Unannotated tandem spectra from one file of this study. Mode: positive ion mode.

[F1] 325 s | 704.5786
{"mass_to_charge": [184.073,704.577,185.076],
 "rel": [1.00,0.23,0.18]}

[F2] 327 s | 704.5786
{"mass_to_charge": [184.073,704.577,185.076],
 "rel": [1.00,0.22,0.14]}

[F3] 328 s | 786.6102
{"mass_to_charge": [184.073,786.602,185.075],
 "rel": [1.00,0.51,0.04]}

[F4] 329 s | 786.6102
{"mass_to_charge": [184.073,786.602,185.076],
 "rel": [1.00,0.50,0.06]}

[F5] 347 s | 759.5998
{"mass_to_charge": [184.073,185.076],
 "rel": [1.00,0.07]}

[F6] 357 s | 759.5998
{"mass_to_charge": [184.073,185.076],
 "rel": [1.00,0.08]}

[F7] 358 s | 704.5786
{"mass_to_charge": [184.073,704.578,185.076],
 "rel": [1.00,0.23,0.15]}

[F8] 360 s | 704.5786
{"mass_to_charge": [184.073,704.578,185.076],
 "rel": [1.00,0.21,0.15]}

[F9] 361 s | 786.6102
{"mass_to_charge": [184.073,786.600,185.075],
 "rel": [1.00,0.48,0.06]}

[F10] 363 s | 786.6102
{"mass_to_charge": [184.073,786.600,185.076],
 "rel": [1.00,0.41,0.05]}

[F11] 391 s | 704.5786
{"mass_to_charge": [184.073,704.578,185.076],
 "rel": [1.00,0.24,0.17]}

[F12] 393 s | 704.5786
{"mass_to_charge": [184.073,704.578,185.076],
 "rel": [1.00,0.23,0.17]}

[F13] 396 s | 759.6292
{"mass_to_charge": [184.073,759.633,185.075],
 "rel": [1.00,0.20,0.06]}

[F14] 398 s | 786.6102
{"mass_to_charge": [184.072,786.599,185.076],
 "rel": [1.00,0.42,0.07]}

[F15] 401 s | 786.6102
{"mass_to_charge": [184.073,786.599,185.076],
 "rel": [1.00,0.36,0.06]}

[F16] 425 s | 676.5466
{"mass_to_charge": [184.072,676.545,185.075],
 "rel": [1.00,0.19,0.14]}

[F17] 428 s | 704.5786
{"mass_to_charge": [184.073,704.577,185.076],
 "rel": [1.00,0.23,0.17]}

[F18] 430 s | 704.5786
{"mass_to_charge": [184.073,704.577,185.076],
 "rel": [1.00,0.23,0.15]}

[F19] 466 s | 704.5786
{"mass_to_charge": [184.073,704.577,185.076],
 "rel": [1.00,0.22,0.17]}

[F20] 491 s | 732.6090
{"mass_to_charge": [184.072,732.608,185.076],
 "rel": [1.00,0.26,0.16]}

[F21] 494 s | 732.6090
{"mass_to_charge": [184.072,732.608,185.075],
 "rel": [1.00,0.25,0.15]}

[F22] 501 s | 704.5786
{"mass_to_charge": [184.073,704.577,185.076],
 "rel": [1.00,0.23,0.17]}

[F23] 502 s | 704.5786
{"mass_to_charge": [184.073,704.577,185.076],
 "rel": [1.00,0.23,0.16]}

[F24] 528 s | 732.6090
{"mass_to_charge": [184.073,732.605,185.075],
 "rel": [1.00,0.23,0.11]}

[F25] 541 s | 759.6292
{"mass_to_charge": [184.072,759.634,185.076],
 "rel": [1.00,0.23,0.05]}

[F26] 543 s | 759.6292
{"mass_to_charge": [184.073,759.634,185.075],
 "rel": [1.00,0.24,0.05]}

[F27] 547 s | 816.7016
{"mass_to_charge": [184.072,816.700,185.076,186.076],
 "rel": [1.00,0.63,0.13,0.05]}

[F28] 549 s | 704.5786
{"mass_to_charge": [184.073,704.577,185.076],
 "rel": [1.00,0.22,0.17]}

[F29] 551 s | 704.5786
{"mass_to_charge": [184.073,704.576,185.076],
 "rel": [1.00,0.22,0.15]}

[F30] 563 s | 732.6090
{"mass_to_charge": [184.072,732.608,185.077],
 "rel": [1.00,0.20,0.11]}

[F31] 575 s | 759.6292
{"mass_to_charge": [184.073,759.635,185.077],
 "rel": [1.00,0.24,0.05]}

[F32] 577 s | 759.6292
{"mass_to_charge": [184.073,759.634],
 "rel": [1.00,0.25]}

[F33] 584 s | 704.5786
{"mass_to_charge": [184.072,704.576,185.076],
 "rel": [1.00,0.25,0.15]}

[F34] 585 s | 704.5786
{"mass_to_charge": [184.072,704.577,185.076],
 "rel": [1.00,0.20,0.16]}

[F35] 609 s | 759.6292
{"mass_to_charge": [184.072,759.634,185.075],
 "rel": [1.00,0.27,0.05]}

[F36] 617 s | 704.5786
{"mass_to_charge": [184.073,704.576,185.076],
 "rel": [1.00,0.19,0.15]}

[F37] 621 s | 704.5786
{"mass_to_charge": [184.073,704.577,185.076],
 "rel": [1.00,0.18,0.10]}

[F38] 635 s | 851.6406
{"mass_to_charge": [851.638,792.562,162.955,793.570,86.097,668.574,767.550],
 "rel": [1.00,0.15,0.04,0.04,0.02,0.01,0.01]}

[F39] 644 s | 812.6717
{"mass_to_charge": [184.073,812.669,185.076],
 "rel": [1.00,0.19,0.05]}

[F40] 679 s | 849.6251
{"mass_to_charge": [849.623,790.548,86.097,791.556,666.548,162.956,524.668,765.529,428.661,280.821,346.717,270.788,282.816,87.099,742.432,598.597,206.886],
 "rel": [1.00,0.14,0.07,0.04,0.03,0.02,0.01,0.01,0.01,0.01,0.01,0.01,0.01,0.01,0.01,0.01,0.01]}

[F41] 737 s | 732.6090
{"mass_to_charge": [184.073,732.609,185.076],
 "rel": [1.00,0.27,0.17]}

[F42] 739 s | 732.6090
{"mass_to_charge": [184.073,732.607,185.075],
 "rel": [1.00,0.27,0.16]}

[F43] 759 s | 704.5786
{"mass_to_charge": [184.073,704.578,185.076],
 "rel": [1.00,0.22,0.15]}

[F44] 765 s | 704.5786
{"mass_to_charge": [184.073,704.578,185.076],
 "rel": [1.00,0.23,0.14]}

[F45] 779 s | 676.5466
{"mass_to_charge": [184.073,676.544,185.075],
 "rel": [1.00,0.17,0.14]}

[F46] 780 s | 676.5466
{"mass_to_charge": [184.073,676.545,185.076],
 "rel": [1.00,0.19,0.17]}

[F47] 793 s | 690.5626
{"mass_to_charge": [184.073,690.562,185.076],
 "rel": [1.00,0.16,0.12]}

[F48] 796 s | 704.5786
{"mass_to_charge": [184.072,704.578,185.076],
 "rel": [1.00,0.22,0.14]}

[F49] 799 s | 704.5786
{"mass_to_charge": [184.073,704.577,185.076],
 "rel": [1.00,0.24,0.17]}

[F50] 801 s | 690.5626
{"mass_to_charge": [184.073,690.561,185.076],
 "rel": [1.00,0.19,0.14]}

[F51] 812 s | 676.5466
{"mass_to_charge": [184.073,676.545,185.076],
 "rel": [1.00,0.19,0.18]}

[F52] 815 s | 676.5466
{"mass_to_charge": [184.073,185.076,676.546],
 "rel": [1.00,0.20,0.17]}

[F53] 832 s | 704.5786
{"mass_to_charge": [184.072,704.575,185.076],
 "rel": [1.00,0.23,0.16]}

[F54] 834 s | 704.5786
{"mass_to_charge": [184.073,704.577,185.076],
 "rel": [1.00,0.19,0.13]}

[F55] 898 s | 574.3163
{"mass_to_charge": [574.315,262.051,104.107,182.085,313.273,314.278,202.975,184.069,184.963],
 "rel": [1.00,0.79,0.25,0.12,0.10,0.05,0.05,0.05,0.04]}

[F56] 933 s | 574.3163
{"mass_to_charge": [574.317,262.050,104.107,182.083,262.023,245.223,313.278,313.260,215.142,263.040,556.308],
 "rel": [1.00,0.48,0.36,0.04,0.04,0.04,0.03,0.03,0.03,0.03,0.02]}

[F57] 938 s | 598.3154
{"mass_to_charge": [598.314,262.049,104.105,184.071,125.128,86.097,337.266,371.223,244.035,202.970],
 "rel": [1.00,0.51,0.08,0.07,0.07,0.05,0.04,0.04,0.04,0.02]}

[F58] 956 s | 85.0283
{"mass_to_charge": [85.028,44.998,57.034,41.039,43.018],
 "rel": [1.00,0.50,0.50,0.16,0.07]}

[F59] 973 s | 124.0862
{"mass_to_charge": [42.034,124.085,83.060,66.033,98.984],
 "rel": [1.00,0.92,0.25,0.08,0.04]}

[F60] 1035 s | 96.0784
{"mass_to_charge": [79.056,80.050,58.064,79.081],
 "rel": [1.00,0.70,0.54,0.09]}

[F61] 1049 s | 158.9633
{"mass_to_charge": [90.977,46.990,49.318,91.109],
 "rel": [1.00,0.44,0.13,0.09]}

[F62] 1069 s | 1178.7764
{"mass_to_charge": [906.822,1042.800,770.852,838.835,1110.786,974.810,226.950,702.861,634.877,430.913,1076.794,1008.804,362.924,1178.775,566.886,1077.289,975.315,498.900,1144.786,1043.296,907.827,90.974],
 "rel": [1.00,0.90,0.56,0.47,0.45,0.44,0.40,0.27,0.27,0.26,0.20,0.20,0.18,0.17,0.15,0.13,0.13,0.12,0.10,0.10,0.08,0.07]}

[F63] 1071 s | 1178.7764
{"mass_to_charge": [906.825,1042.800,838.836,770.852,974.810,226.950,702.861,1110.785,1076.794,1008.802,634.874,430.912,1178.772,362.926,940.813,1043.299,1144.784,1009.301,975.312,1077.304,498.897,941.328],
 "rel": [1.00,0.85,0.70,0.59,0.53,0.43,0.40,0.37,0.34,0.23,0.21,0.21,0.19,0.17,0.16,0.14,0.13,0.12,0.12,0.11,0.08,0.08]}

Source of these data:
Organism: Homo sapiens
Instrument: 6545 Q-TOF LC/MS
Study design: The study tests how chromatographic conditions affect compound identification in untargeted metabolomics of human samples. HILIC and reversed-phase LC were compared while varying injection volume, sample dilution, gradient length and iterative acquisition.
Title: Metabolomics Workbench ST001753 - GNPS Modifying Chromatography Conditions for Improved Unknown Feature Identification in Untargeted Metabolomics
